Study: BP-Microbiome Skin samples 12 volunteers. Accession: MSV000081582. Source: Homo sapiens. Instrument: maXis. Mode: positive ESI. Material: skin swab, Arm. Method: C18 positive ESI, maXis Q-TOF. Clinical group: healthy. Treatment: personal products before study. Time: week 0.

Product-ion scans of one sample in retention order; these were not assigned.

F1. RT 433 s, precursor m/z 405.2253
• m/z=325.275 | y=100
• m/z=326.272 | y=33
• m/z=334.076 | y=27
• m/z=117.049 | y=26
• m/z=305.970 | y=24
• m/z=161.084 | y=24
• m/z=259.090 | y=24
• m/z=171.113 | y=22
• m/z=345.176 | y=21
• m/z=341.166 | y=20

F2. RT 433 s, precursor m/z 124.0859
• m/z=124.085 | y=100
• m/z=104.407 | y=10
• m/z=101.559 | y=5
• m/z=99.801 | y=3

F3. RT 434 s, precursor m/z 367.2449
• m/z=367.245 | y=100
• m/z=200.970 | y=31
• m/z=201.151 | y=29
• m/z=349.300 | y=28
• m/z=351.160 | y=28
• m/z=322.886 | y=27
• m/z=174.989 | y=26
• m/z=348.204 | y=25
• m/z=305.196 | y=25
• m/z=365.200 | y=25

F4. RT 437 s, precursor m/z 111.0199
• m/z=111.018 | y=100
• m/z=109.023 | y=69
• m/z=100.012 | y=63
• m/z=91.007 | y=57
• m/z=100.032 | y=46
• m/z=97.030 | y=46
• m/z=97.007 | y=39
• m/z=100.952 | y=27

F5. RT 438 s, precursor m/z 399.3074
• m/z=399.303 | y=100
• m/z=161.094 | y=10
• m/z=389.216 | y=10
• m/z=87.041 | y=9
• m/z=331.306 | y=9
• m/z=101.092 | y=9
• m/z=397.270 | y=9
• m/z=231.131 | y=8
• m/z=315.138 | y=8
• m/z=373.222 | y=8

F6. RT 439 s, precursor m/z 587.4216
• m/z=133.085 | y=100
• m/z=587.422 | y=43
• m/z=458.783 | y=36
• m/z=471.236 | y=35
• m/z=584.434 | y=32
• m/z=579.413 | y=29
• m/z=286.222 | y=27
• m/z=441.178 | y=27
• m/z=578.915 | y=27
• m/z=283.179 | y=26

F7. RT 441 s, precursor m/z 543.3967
• m/z=535.395 | y=100
• m/z=133.081 | y=95
• m/z=534.888 | y=68
• m/z=537.367 | y=67
• m/z=122.062 | y=64
• m/z=276.148 | y=63
• m/z=435.277 | y=63
• m/z=371.304 | y=59
• m/z=448.762 | y=57
• m/z=389.895 | y=56

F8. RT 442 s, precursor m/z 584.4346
• m/z=584.429 | y=100
• m/z=415.017 | y=29
• m/z=179.094 | y=28
• m/z=549.344 | y=28
• m/z=581.279 | y=28
• m/z=324.259 | y=27
• m/z=501.381 | y=27
• m/z=367.179 | y=27
• m/z=567.438 | y=26
• m/z=436.875 | y=25

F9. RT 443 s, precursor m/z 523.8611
• m/z=133.085 | y=100
• m/z=515.352 | y=84
• m/z=188.101 | y=71
• m/z=523.862 | y=66
• m/z=330.738 | y=64
• m/z=143.111 | y=63
• m/z=259.244 | y=61
• m/z=342.195 | y=60
• m/z=395.734 | y=60
• m/z=308.714 | y=59

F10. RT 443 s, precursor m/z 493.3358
• m/z=413.324 | y=100
• m/z=210.113 | y=53
• m/z=89.058 | y=50
• m/z=221.134 | y=48
• m/z=414.332 | y=40
• m/z=85.103 | y=32
• m/z=446.220 | y=30
• m/z=479.363 | y=29
• m/z=254.138 | y=29
• m/z=101.060 | y=29

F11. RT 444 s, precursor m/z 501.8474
• m/z=499.375 | y=100
• m/z=493.339 | y=69
• m/z=395.228 | y=68
• m/z=490.873 | y=67
• m/z=210.116 | y=61
• m/z=499.340 | y=57
• m/z=395.726 | y=53
• m/z=208.132 | y=51
• m/z=404.203 | y=50
• m/z=232.125 | y=50

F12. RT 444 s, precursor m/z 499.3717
• m/z=497.359 | y=100
• m/z=452.369 | y=75
• m/z=133.086 | y=72
• m/z=296.688 | y=67
• m/z=497.438 | y=65
• m/z=491.353 | y=63
• m/z=89.061 | y=59
• m/z=493.855 | y=54
• m/z=384.778 | y=53
• m/z=133.043 | y=52

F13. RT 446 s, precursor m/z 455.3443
• m/z=351.202 | y=100
• m/z=133.086 | y=90
• m/z=210.114 | y=82
• m/z=177.112 | y=65
• m/z=446.823 | y=53
• m/z=340.206 | y=52
• m/z=449.309 | y=48
• m/z=453.312 | y=43
• m/z=438.822 | y=41
• m/z=296.698 | y=40

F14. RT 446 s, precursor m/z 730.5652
• m/z=730.567 | y=100
• m/z=115.112 | y=62
• m/z=173.154 | y=30
• m/z=713.537 | y=28
• m/z=292.862 | y=26
• m/z=259.144 | y=25
• m/z=714.539 | y=24
• m/z=357.198 | y=24
• m/z=222.870 | y=24
• m/z=235.183 | y=24

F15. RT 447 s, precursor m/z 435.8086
• m/z=427.300 | y=100
• m/z=427.793 | y=98
• m/z=133.088 | y=90
• m/z=89.060 | y=82
• m/z=329.186 | y=80
• m/z=399.325 | y=76
• m/z=315.276 | y=55
• m/z=197.106 | y=50
• m/z=417.335 | y=50
• m/z=330.251 | y=49

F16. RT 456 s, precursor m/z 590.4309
• m/z=590.428 | y=100
• m/z=177.110 | y=8
• m/z=221.135 | y=7
• m/z=198.865 | y=6
• m/z=588.567 | y=6
• m/z=159.120 | y=6
• m/z=543.396 | y=6
• m/z=173.132 | y=6
• m/z=588.717 | y=6
• m/z=588.318 | y=6

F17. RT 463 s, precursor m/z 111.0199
• m/z=97.007 | y=100

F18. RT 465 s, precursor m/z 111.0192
• m/z=109.017 | y=100
• m/z=106.010 | y=86
• m/z=88.023 | y=48
• m/z=79.020 | y=47
• m/z=97.009 | y=46
• m/z=107.850 | y=27

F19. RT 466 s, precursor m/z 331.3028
• m/z=331.301 | y=100
• m/z=313.294 | y=31
• m/z=93.039 | y=28
• m/z=147.081 | y=28
• m/z=98.046 | y=27
• m/z=149.092 | y=27
• m/z=160.910 | y=27
• m/z=217.186 | y=26
• m/z=99.060 | y=24
• m/z=244.192 | y=23

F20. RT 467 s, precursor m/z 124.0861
• m/z=124.084 | y=100
• m/z=83.061 | y=9

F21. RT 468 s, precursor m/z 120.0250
• m/z=89.003 | y=100
• m/z=100.014 | y=97
• m/z=99.020 | y=75

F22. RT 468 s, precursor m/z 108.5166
• m/z=108.518 | y=100
• m/z=88.520 | y=39
• m/z=92.050 | y=33
• m/z=99.511 | y=32
• m/z=98.008 | y=9

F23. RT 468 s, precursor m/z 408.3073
• m/z=81.016 | y=100
• m/z=250.175 | y=97
• m/z=266.172 | y=73
• m/z=221.178 | y=67
• m/z=150.092 | y=55
• m/z=195.118 | y=50
• m/z=222.218 | y=48
• m/z=370.374 | y=45
• m/z=191.140 | y=42
• m/z=233.002 | y=42

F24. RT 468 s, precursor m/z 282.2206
• m/z=282.220 | y=100
• m/z=211.133 | y=12
• m/z=210.124 | y=9
• m/z=267.116 | y=9
• m/z=85.101 | y=8
• m/z=101.059 | y=8
• m/z=153.119 | y=8
• m/z=179.142 | y=8
• m/z=202.136 | y=8
• m/z=179.904 | y=8

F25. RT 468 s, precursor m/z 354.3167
• m/z=331.299 | y=100
• m/z=150.062 | y=60
• m/z=135.083 | y=45
• m/z=113.081 | y=44
• m/z=226.096 | y=44
• m/z=184.882 | y=42
• m/z=313.218 | y=42
• m/z=95.088 | y=40
• m/z=105.028 | y=40
• m/z=107.028 | y=40

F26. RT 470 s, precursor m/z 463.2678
• m/z=383.313 | y=100
• m/z=384.316 | y=72
• m/z=463.272 | y=57
• m/z=135.040 | y=41
• m/z=334.204 | y=40
• m/z=82.985 | y=38
• m/z=132.985 | y=35
• m/z=206.244 | y=34
• m/z=385.333 | y=34
• m/z=449.374 | y=34

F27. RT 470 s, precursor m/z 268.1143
• m/z=186.109 | y=100
• m/z=268.116 | y=88
• m/z=172.096 | y=44
• m/z=243.766 | y=31
• m/z=233.136 | y=26
• m/z=224.155 | y=24
• m/z=221.147 | y=22
• m/z=144.948 | y=21
• m/z=211.094 | y=21
• m/z=179.190 | y=20

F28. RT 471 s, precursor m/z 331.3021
• m/z=331.302 | y=100
• m/z=127.148 | y=37
• m/z=189.163 | y=36
• m/z=329.186 | y=36
• m/z=115.052 | y=34
• m/z=314.292 | y=30
• m/z=242.105 | y=30
• m/z=253.299 | y=30
• m/z=285.244 | y=28
• m/z=248.880 | y=25

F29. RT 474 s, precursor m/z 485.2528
• m/z=485.251 | y=100
• m/z=405.361 | y=19
• m/z=381.298 | y=13
• m/z=483.390 | y=8
• m/z=313.278 | y=8
• m/z=80.949 | y=7
• m/z=310.228 | y=7
• m/z=109.100 | y=7
• m/z=317.242 | y=7
• m/z=366.014 | y=7

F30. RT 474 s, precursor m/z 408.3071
• m/z=236.161 | y=100
• m/z=250.179 | y=70
• m/z=251.181 | y=51
• m/z=81.019 | y=49
• m/z=237.163 | y=38
• m/z=125.069 | y=31
• m/z=155.056 | y=29
• m/z=238.171 | y=28
• m/z=221.167 | y=28
• m/z=406.356 | y=28

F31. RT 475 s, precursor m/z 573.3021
• m/z=573.305 | y=100
• m/z=571.367 | y=25
• m/z=571.530 | y=22
• m/z=254.947 | y=19
• m/z=89.060 | y=16
• m/z=133.079 | y=14
• m/z=334.247 | y=14
• m/z=139.149 | y=14
• m/z=301.212 | y=14
• m/z=461.760 | y=14

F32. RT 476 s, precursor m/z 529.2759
• m/z=529.276 | y=100
• m/z=172.093 | y=8
• m/z=302.213 | y=8
• m/z=198.994 | y=8
• m/z=401.131 | y=8
• m/z=389.240 | y=7
• m/z=449.379 | y=7
• m/z=450.412 | y=7
• m/z=467.300 | y=7
• m/z=89.057 | y=7

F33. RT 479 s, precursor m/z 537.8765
• m/z=529.379 | y=100
• m/z=89.060 | y=70
• m/z=537.874 | y=67
• m/z=329.297 | y=60
• m/z=221.135 | y=58
• m/z=177.114 | y=54
• m/z=254.143 | y=51
• m/z=283.267 | y=49
• m/z=113.136 | y=49
• m/z=527.885 | y=47

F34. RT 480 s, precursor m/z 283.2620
• m/z=139.111 | y=100
• m/z=185.154 | y=94
• m/z=121.102 | y=78
• m/z=163.150 | y=76
• m/z=153.123 | y=65
• m/z=97.066 | y=60
• m/z=97.097 | y=57
• m/z=95.084 | y=52
• m/z=91.074 | y=51
• m/z=123.114 | y=50

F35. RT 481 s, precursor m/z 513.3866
• m/z=295.689 | y=100
• m/z=395.220 | y=68
• m/z=392.742 | y=64
• m/z=89.060 | y=61
• m/z=80.056 | y=56
• m/z=155.098 | y=56
• m/z=166.091 | y=55
• m/z=222.123 | y=55
• m/z=164.157 | y=52
• m/z=322.740 | y=52

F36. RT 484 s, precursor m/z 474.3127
• m/z=474.311 | y=100
• m/z=463.319 | y=70
• m/z=419.221 | y=63
• m/z=362.188 | y=52
• m/z=180.088 | y=50
• m/z=177.104 | y=46
• m/z=239.109 | y=46
• m/z=83.082 | y=46
• m/z=472.333 | y=45
• m/z=221.143 | y=43

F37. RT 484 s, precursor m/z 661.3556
• m/z=661.354 | y=100
• m/z=541.411 | y=15
• m/z=542.400 | y=6
• m/z=115.073 | y=5
• m/z=315.954 | y=5
• m/z=298.200 | y=5
• m/z=581.388 | y=5
• m/z=321.198 | y=5
• m/z=303.112 | y=4
• m/z=581.467 | y=4

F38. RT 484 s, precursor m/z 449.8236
• m/z=329.178 | y=100
• m/z=441.311 | y=95
• m/z=388.279 | y=63
• m/z=254.147 | y=62
• m/z=321.234 | y=62
• m/z=133.081 | y=59
• m/z=177.109 | y=57
• m/z=210.107 | y=57
• m/z=441.813 | y=56
• m/z=173.075 | y=54

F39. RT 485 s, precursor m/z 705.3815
• m/z=705.383 | y=100
• m/z=585.429 | y=12
• m/z=586.437 | y=9
• m/z=131.073 | y=7
• m/z=283.112 | y=7
• m/z=515.356 | y=7
• m/z=327.219 | y=5
• m/z=382.084 | y=5
• m/z=112.071 | y=5
• m/z=239.103 | y=5

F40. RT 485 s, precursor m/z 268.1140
• m/z=186.110 | y=100
• m/z=268.112 | y=91
• m/z=194.078 | y=72
• m/z=172.094 | y=45
• m/z=247.245 | y=39
• m/z=95.083 | y=34
• m/z=101.056 | y=32
• m/z=208.101 | y=31
• m/z=129.051 | y=29
• m/z=212.143 | y=28

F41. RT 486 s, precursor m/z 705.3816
• m/z=705.379 | y=100
• m/z=585.431 | y=11
• m/z=587.454 | y=6
• m/z=586.437 | y=5
• m/z=703.443 | y=4
• m/z=225.108 | y=4
• m/z=409.769 | y=4
• m/z=203.073 | y=3
• m/z=518.276 | y=3
• m/z=461.448 | y=3

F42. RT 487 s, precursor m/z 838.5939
• m/z=838.589 | y=100
• m/z=717.519 | y=31
• m/z=736.534 | y=27
• m/z=226.952 | y=15
• m/z=269.294 | y=15
• m/z=820.169 | y=13
• m/z=407.330 | y=13
• m/z=532.290 | y=13
• m/z=692.477 | y=12
• m/z=808.980 | y=12

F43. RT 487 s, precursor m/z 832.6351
• m/z=832.631 | y=100
• m/z=735.518 | y=56
• m/z=736.524 | y=54
• m/z=211.036 | y=15
• m/z=177.109 | y=14
• m/z=458.310 | y=13
• m/z=583.183 | y=13
• m/z=500.482 | y=13
• m/z=502.102 | y=13
• m/z=737.535 | y=13

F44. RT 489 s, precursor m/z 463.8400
• m/z=173.152 | y=100
• m/z=115.108 | y=68
• m/z=117.090 | y=52
• m/z=243.186 | y=37
• m/z=369.257 | y=37
• m/z=80.951 | y=34
• m/z=290.255 | y=34
• m/z=455.823 | y=33
• m/z=290.231 | y=32
• m/z=455.328 | y=32

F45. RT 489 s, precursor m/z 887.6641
• m/z=115.110 | y=100
• m/z=173.152 | y=82
• m/z=289.236 | y=54
• m/z=174.155 | y=29
• m/z=231.193 | y=29
• m/z=349.244 | y=27
• m/z=154.146 | y=24
• m/z=233.221 | y=24
• m/z=539.339 | y=24
• m/z=116.115 | y=22

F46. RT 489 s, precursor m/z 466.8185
• m/z=466.822 | y=100
• m/z=115.110 | y=34
• m/z=408.185 | y=19
• m/z=81.030 | y=19
• m/z=133.085 | y=18
• m/z=407.318 | y=17
• m/z=214.151 | y=17
• m/z=173.185 | y=16
• m/z=272.192 | y=16
• m/z=420.804 | y=16

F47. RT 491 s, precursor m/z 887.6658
• m/z=173.152 | y=100
• m/z=117.090 | y=38
• m/z=887.659 | y=27
• m/z=231.233 | y=26
• m/z=883.481 | y=26
• m/z=231.205 | y=23
• m/z=601.447 | y=23
• m/z=115.130 | y=22
• m/z=289.233 | y=20
• m/z=290.235 | y=20

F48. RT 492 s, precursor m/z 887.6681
• m/z=173.154 | y=100
• m/z=249.202 | y=73
• m/z=621.121 | y=61
• m/z=115.111 | y=58
• m/z=117.088 | y=58
• m/z=101.100 | y=55
• m/z=301.146 | y=55
• m/z=232.200 | y=54
• m/z=289.235 | y=54
• m/z=241.082 | y=53

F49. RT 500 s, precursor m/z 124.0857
• m/z=124.085 | y=100
• m/z=108.056 | y=10
• m/z=109.901 | y=3
• m/z=90.054 | y=2

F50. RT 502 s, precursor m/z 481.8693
• m/z=115.111 | y=100
• m/z=117.090 | y=49
• m/z=231.194 | y=43
• m/z=175.130 | y=39
• m/z=81.031 | y=27
• m/z=233.171 | y=25
• m/z=173.152 | y=20
• m/z=429.282 | y=19
• m/z=176.145 | y=18
• m/z=463.398 | y=18

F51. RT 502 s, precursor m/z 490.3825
• m/z=173.155 | y=100
• m/z=115.111 | y=78
• m/z=117.090 | y=71
• m/z=214.154 | y=63
• m/z=484.349 | y=38
• m/z=243.175 | y=37
• m/z=81.030 | y=32
• m/z=185.131 | y=22
• m/z=272.195 | y=22
• m/z=174.154 | y=18

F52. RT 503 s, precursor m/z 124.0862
• m/z=124.086 | y=100
• m/z=107.056 | y=6

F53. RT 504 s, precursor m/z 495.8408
• m/z=495.841 | y=100
• m/z=115.111 | y=57
• m/z=272.191 | y=19
• m/z=485.340 | y=17
• m/z=173.151 | y=17
• m/z=81.028 | y=14
• m/z=214.161 | y=13
• m/z=243.171 | y=13
• m/z=274.157 | y=12
• m/z=116.118 | y=12

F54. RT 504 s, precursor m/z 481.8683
• m/z=173.151 | y=100
• m/z=117.092 | y=73
• m/z=233.175 | y=48
• m/z=115.113 | y=39
• m/z=231.194 | y=37
• m/z=81.031 | y=25
• m/z=117.110 | y=24
• m/z=157.123 | y=23
• m/z=243.179 | y=22
• m/z=322.836 | y=22

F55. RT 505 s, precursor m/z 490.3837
• m/z=214.157 | y=100
• m/z=173.154 | y=75
• m/z=117.089 | y=53
• m/z=115.113 | y=46
• m/z=487.317 | y=42
• m/z=115.135 | y=40
• m/z=158.969 | y=38
• m/z=232.181 | y=37
• m/z=484.338 | y=36
• m/z=81.031 | y=35

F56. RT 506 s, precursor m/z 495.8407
• m/z=495.841 | y=100
• m/z=186.890 | y=53
• m/z=80.949 | y=44
• m/z=185.133 | y=44
• m/z=485.370 | y=43
• m/z=173.164 | y=41
• m/z=197.114 | y=39
• m/z=208.884 | y=38
• m/z=255.265 | y=35
• m/z=409.331 | y=35

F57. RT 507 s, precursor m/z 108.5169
• m/z=100.507 | y=100
• m/z=99.512 | y=36
• m/z=108.518 | y=34
• m/z=102.136 | y=13
• m/z=102.774 | y=9
• m/z=98.093 | y=8

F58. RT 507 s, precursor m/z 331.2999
• m/z=331.297 | y=100
• m/z=329.195 | y=49
• m/z=272.149 | y=42
• m/z=139.099 | y=40
• m/z=313.296 | y=40
• m/z=304.862 | y=39
• m/z=251.272 | y=38
• m/z=121.069 | y=34
• m/z=157.105 | y=33
• m/z=271.215 | y=31

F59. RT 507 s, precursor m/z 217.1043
• m/z=217.106 | y=100
• m/z=178.032 | y=26
• m/z=90.977 | y=22
• m/z=199.084 | y=21
• m/z=158.081 | y=20
• m/z=178.117 | y=19
• m/z=194.957 | y=15
• m/z=190.048 | y=15
• m/z=177.113 | y=13
• m/z=174.934 | y=9

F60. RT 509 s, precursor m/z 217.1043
• m/z=217.103 | y=100
• m/z=158.076 | y=27
• m/z=80.946 | y=20
• m/z=135.931 | y=19
• m/z=151.941 | y=15
• m/z=202.113 | y=14
• m/z=180.905 | y=11
• m/z=146.114 | y=10
